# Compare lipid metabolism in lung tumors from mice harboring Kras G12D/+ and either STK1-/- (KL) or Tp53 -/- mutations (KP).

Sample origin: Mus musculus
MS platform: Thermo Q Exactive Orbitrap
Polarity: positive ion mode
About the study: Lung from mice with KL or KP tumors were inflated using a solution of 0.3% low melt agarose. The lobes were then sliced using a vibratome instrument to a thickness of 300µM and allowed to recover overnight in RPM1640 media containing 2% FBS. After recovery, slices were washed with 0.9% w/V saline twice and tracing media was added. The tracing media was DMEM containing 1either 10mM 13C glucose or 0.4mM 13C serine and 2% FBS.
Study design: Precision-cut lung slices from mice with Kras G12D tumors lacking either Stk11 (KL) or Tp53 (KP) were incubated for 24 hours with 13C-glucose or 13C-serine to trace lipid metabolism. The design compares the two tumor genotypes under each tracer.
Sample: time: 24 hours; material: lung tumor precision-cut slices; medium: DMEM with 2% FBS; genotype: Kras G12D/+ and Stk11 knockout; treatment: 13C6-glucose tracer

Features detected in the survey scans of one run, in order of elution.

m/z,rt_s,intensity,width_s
926.807,722,1.7e6,9
750.543,722,1.5e6,4
605.550,722,1.4e6,3
970.786,722,1.4e6,6
951.820,722,1.3e6,6
874.786,722,1.3e6,7
780.589,722,1.3e6,3
788.544,722,1.3e6,6
738.540,722,1.2e6,4
799.594,722,1.2e6,5
838.558,722,1.1e6,7
994.786,722,1.1e6,7
1417.046,722,8.7e5,3
789.601,723,9.0e6,7
796.584,723,7.0e6,5
1434.126,723,3.4e6,3
858.600,723,2.6e6,6
975.820,723,1.8e6,6
1460.099,723,1.7e6,4
1464.139,723,1.5e6,3
775.596,723,1.5e6,3
774.542,723,1.4e6,3
846.754,723,1.3e6,4
1440.041,723,1.2e6,4
711.556,723,1.2e6,6
1522.120,723,1.1e6,3
705.563,723,8.8e5,4
894.754,723,8.6e5,7
772.584,723,7.2e6,4
1508.141,723,4.9e6,3
1436.140,723,4.5e6,3
1574.151,723,4.2e6,2
837.610,723,3.9e6,4
1548.136,723,2.8e6,2
1573.138,723,2.0e6,2
754.536,723,1.6e6,9
1598.147,723,1.5e6,3
801.641,723,1.2e6,2
728.609,723,1.1e6,4
1506.169,723,1.0e6,5
1536.134,723,1.0e6,3
1533.108,723,9.7e5,3
1457.080,723,8.5e5,7
1335.852,723,8.0e5,2
793.583,724,4.4e6,3
1480.128,724,2.7e6,7
1580.141,724,1.6e6,2
1426.115,724,1.4e6,12
1466.117,724,8.9e6,6
1408.074,724,4.5e6,4
1465.172,724,3.5e6,3
1476.097,724,3.2e6,3
1450.082,724,1.7e6,2
807.636,724,1.6e6,3
1462.169,724,1.3e6,4
1440.099,725,1.5e6,3
1443.111,725,1.0e6,4
706.574,725,1.2e6,3
1505.256,725,1.1e6,4
765.673,726,8.1e6,8
676.528,726,3.8e6,8
725.000,726,1.6e6,7
744.331,726,1.3e6,8
768.681,726,8.7e5,5
764.670,727,6.1e6,7
1509.176,727,1.3e6,3
769.584,728,1.5e6,4
799.595,728,1.3e6,6
508.282,728,9.6e5,3
1496.049,729,5.1e6,4
1558.157,729,1.6e6,4
1539.191,729,1.2e6,7
778.536,729,1.1e6,4
767.679,729,4.6e6,8
1510.162,729,1.5e6,5
1514.096,729,1.5e6,4
1427.087,729,1.4e6,2
1429.094,729,1.4e6,3
1508.160,729,1.3e6,3
607.508,729,1.3e6,6
692.522,730,7.1e6,5
1438.119,730,1.9e6,4
770.509,730,1.9e6,5
775.595,730,1.8e6,5
1515.190,730,1.3e6,5
807.637,730,1.2e6,6
696.537,730,1.2e6,4
772.584,731,9.0e6,6
1498.060,731,3.8e6,9
836.607,731,1.8e6,4
1480.074,731,1.1e6,4
704.558,731,4.5e6,5
1516.113,731,3.6e6,3
754.538,731,3.0e6,4
1534.158,731,2.0e6,4
794.624,731,9.8e5,4
816.589,732,4.3e6,5
583.509,732,3.9e6,4
695.531,732,3.2e6,6
746.509,732,3.0e6,4
1456.075,732,9.9e5,6
1434.090,732,3.2e6,5
1560.171,732,2.6e6,5
669.334,732,2.0e6,4
974.817,732,1.5e6,5
1440.137,732,1.3e6,4
1478.075,732,1.2e6,6
1577.173,732,1.1e6,4
1443.102,732,8.3e5,3
706.574,733,8.7e6,6
1493.119,733,6.3e6,3
1536.171,733,5.8e6,3
730.538,733,1.5e6,3
1517.204,733,1.1e6,9
1594.176,733,8.6e5,4
757.622,733,6.1e6,6
1424.048,733,3.8e6,4
1513.179,733,2.1e6,9
1507.093,733,1.1e6,4
1552.168,734,8.8e6,6
1451.064,734,6.0e6,8
1535.213,734,4.3e6,5
553.568,734,3.2e6,4
1464.117,734,3.0e6,10
1550.150,734,2.7e6,6
1508.106,734,7.2e6,7
571.579,734,2.3e6,6
1535.123,734,2.2e6,6
822.600,734,1.5e6,8
1437.105,734,1.3e6,8
785.667,734,9.9e5,4
1578.184,735,1.8e6,10
783.661,735,9.7e5,5
546.524,735,8.9e5,5
1418.057,735,1.3e6,3
1489.128,736,8.3e6,6
769.613,736,6.9e6,5
779.647,736,6.0e6,7
1463.115,736,4.3e6,9
585.524,736,3.6e6,5
1533.208,736,3.4e6,4
1534.120,736,2.3e6,7
1427.065,736,1.7e6,7
1566.146,736,1.5e6,9
1466.059,736,9.7e5,7
1478.116,736,7.5e6,5
770.617,736,6.6e6,6
767.607,736,6.5e6,8
1444.072,736,4.3e6,4
1453.078,736,2.1e6,7
1465.129,736,2.0e6,4
1455.111,736,1.9e6,5
787.675,736,1.8e6,5
1512.174,736,1.8e6,7
785.577,737,3.2e6,10
577.519,737,3.1e6,6
1442.057,737,2.9e6,6
731.580,737,2.4e6,6
791.688,737,1.2e6,7
697.591,737,8.9e5,6
1476.073,737,4.1e6,10
1492.134,737,3.6e6,6
1468.073,737,2.9e6,5
1452.100,737,1.6e6,3
705.552,737,1.6e6,5
609.524,737,1.5e6,10
1576.199,737,1.1e6,4
556.493,738,3.3e6,5
752.599,738,2.3e6,3
730.575,738,2.2e6,7
559.503,738,2.0e6,5
688.527,738,1.9e6,5
1500.078,738,1.8e6,5
1436.067,738,1.0e6,4
823.643,738,9.1e5,2
1554.182,738,8.6e6,5
1508.164,738,6.8e6,4
521.456,738,5.2e6,6
863.789,738,2.2e6,10
1536.134,738,1.7e6,11
551.572,738,1.0e6,3
577.508,738,9.0e5,5
524.466,739,3.4e6,5
1469.078,739,2.6e6,5
1483.144,739,2.0e6,7
754.605,739,1.4e6,10
1515.140,739,1.4e6,11
820.738,739,1.1e6,20
550.569,739,1.1e6,4
756.611,739,1.1e6,3
554.582,739,1.1e6,4
1561.140,739,2.2e6,5
522.524,739,1.5e6,5
548.562,739,1.3e6,3
1563.207,739,1.2e6,3
704.524,739,1.2e6,5
1502.093,739,1.2e6,6
762.663,739,1.1e6,8
704.578,739,1.1e6,6
862.785,740,3.4e6,24
1602.186,740,1.7e6,3
1585.139,740,1.1e6,2
864.792,740,9.4e5,19
705.591,740,8.5e5,9
795.628,740,9.0e6,8
1628.201,740,1.7e6,4
763.665,740,1.6e6,3
861.668,740,1.4e6,6
681.528,740,1.0e6,6
765.525,740,1.0e6,10
908.797,740,8.2e5,4
971.789,740,8.2e5,2
1568.162,741,9.2e6,5
732.590,741,7.2e6,6
856.582,741,3.3e6,4
804.591,741,3.0e6,5
1586.150,741,2.4e6,3
580.493,741,2.2e6,3
1560.136,741,2.1e6,6
1592.163,741,1.4e6,6
802.625,741,1.3e6,5
925.805,741,1.2e6,7
849.651,741,1.2e6,4
1668.194,742,4.7e6,4
1552.127,742,4.6e6,4
651.534,742,3.6e6,4
1626.146,742,3.4e6,4
1544.102,742,3.0e6,3
1542.087,742,2.2e6,5
1562.148,742,2.0e6,5
903.810,742,1.6e6,6
828.610,742,1.2e6,5
1558.119,742,1.2e6,5
809.611,742,9.4e5,4
611.540,742,8.6e5,4
630.509,742,6.8e6,4
633.519,742,6.7e6,5
1516.074,742,2.1e6,4
798.600,742,1.8e6,9
1604.199,742,1.8e6,5
680.525,742,1.7e6,5
745.622,742,1.6e6,4
800.558,742,1.3e6,4
683.535,742,1.3e6,5
802.587,742,1.1e6,3
721.594,742,1.1e6,2
1607.213,742,1.1e6,2
613.482,742,1.1e6,4
821.741,742,8.5e5,4
847.643,742,8.0e5,4
762.543,743,6.9e6,5
1584.097,743,3.9e6,3
1529.127,743,2.6e6,4
1526.113,743,2.6e6,5
778.565,743,1.6e6,4
1580.197,743,1.5e6,8
776.616,743,1.2e6,3
1644.194,743,8.8e6,3
1544.163,743,6.8e6,6
797.635,743,2.7e6,11
814.535,743,2.5e6,4
1537.138,743,1.8e6,10
822.641,743,9.9e5,5
1311.851,743,9.8e5,6
910.632,743,8.9e5,3
1570.176,744,8.8e6,10
1602.145,744,6.2e6,4
832.582,744,4.2e6,5
731.692,744,2.0e6,10
827.657,744,1.8e6,5
823.644,744,1.6e6,6
1560.180,744,1.2e6,4
751.595,744,9.2e6,10
1560.097,744,6.7e6,4
1519.091,744,2.3e6,7
784.607,744,9.3e5,8
609.519,745,2.6e6,6
1492.073,745,2.0e6,3
802.654,745,1.9e6,6
824.647,745,1.9e6,4
806.604,745,1.6e6,10
861.619,745,1.2e6,8
1552.168,745,4.4e6,5
780.591,745,2.9e6,5
803.657,745,2.3e6,6
828.661,745,1.1e6,5
776.580,745,1.0e6,2
1497.105,745,8.4e5,8
1452.137,746,9.1e6,7
724.593,746,8.1e6,5
627.534,746,6.3e6,6
1502.115,746,3.4e6,5
1534.186,746,2.8e6,4
798.640,746,2.1e6,6
805.664,746,1.6e6,6
1516.125,746,1.3e6,7
1442.097,746,1.1e6,8
730.613,746,8.1e6,5
1478.153,746,6.9e6,6
606.509,746,3.0e6,6
860.616,746,2.1e6,7
800.647,746,1.9e6,8
1451.124,746,1.2e6,3
610.523,746,1.1e6,5
757.596,746,9.3e5,4
785.611,746,9.2e5,5
1512.096,747,5.4e6,4
801.651,747,2.5e6,6
1602.212,747,1.7e6,5
886.632,747,1.4e6,7
571.472,747,9.9e5,2
1476.136,747,8.8e5,5
1516.208,747,8.6e5,4
1462.121,747,4.8e6,5
1337.867,747,2.3e6,14
799.644,747,2.2e6,8
1495.092,747,1.5e6,7
781.596,747,1.4e6,8
589.482,747,1.1e6,4
1517.127,747,8.7e5,7
790.535,748,3.2e6,8
603.534,748,2.5e6,6
1511.198,748,2.0e6,5
1447.186,748,1.6e6,5
1394.095,748,1.3e6,5
756.592,748,1.2e6,6
592.493,748,1.2e6,4
794.626,748,9.2e5,3
759.605,748,8.7e5,9
1464.176,748,8.0e5,3
738.543,748,7.4e6,6
550.482,748,7.3e6,6
1533.194,748,3.0e6,9
1444.071,748,1.3e6,3
818.568,748,8.3e5,6
748.567,749,4.7e6,6
728.560,749,4.2e6,6
660.538,749,3.0e6,5
1338.870,749,2.1e6,12
844.584,749,1.1e6,7
761.659,749,9.1e5,12
595.553,749,7.9e5,3
547.472,749,7.7e6,6
1488.133,749,6.7e6,8
740.557,749,5.9e6,10
1510.195,749,3.2e6,6
537.535,749,2.8e6,6
1448.193,749,2.0e6,6
714.545,749,1.3e6,4
639.498,749,1.0e6,6
1490.188,749,9.3e5,14
642.508,749,9.2e5,7
591.539,749,8.8e5,4
1445.115,749,8.3e5,8
656.525,750,8.1e6,6
1556.198,750,3.9e6,6
771.637,750,1.2e6,4
1396.108,750,9.4e5,5
1528.128,750,8.1e5,3
1454.150,750,7.5e6,8
659.535,750,6.6e6,7
1480.164,750,5.0e6,9
551.485,750,2.3e6,6
739.653,750,1.3e6,5
764.675,750,1.1e6,12
747.681,750,9.7e5,6
767.539,750,9.1e5,8
1529.235,750,8.7e5,3
742.572,751,8.2e6,7
726.611,751,7.6e6,6
782.605,751,2.9e6,6
1499.214,751,2.9e6,4
1554.187,751,2.5e6,6
1512.138,751,1.7e6,6
873.764,751,1.4e6,9
1444.110,751,1.3e6,7
1497.198,751,1.2e6,5
768.689,751,1.0e6,8
741.660,751,9.3e5,3
797.579,751,6.2e6,6
813.770,751,5.5e6,14
678.544,751,4.8e6,6
1444.181,751,2.4e6,6
791.562,751,1.5e6,19
758.603,751,1.2e6,12
826.776,751,1.1e6,23
815.776,751,1.1e6,7
717.527,751,9.0e5,8
829.678,752,3.6e6,6
1557.202,752,3.5e6,5
1457.163,752,3.1e6,5
816.551,752,1.1e6,3
970.719,752,9.9e5,4
1565.224,752,9.8e5,6
777.610,753,4.9e6,6
746.596,753,4.7e6,2
1500.218,753,2.7e6,5
764.560,753,2.2e6,12
1495.188,753,9.9e5,4
858.598,753,8.6e5,5
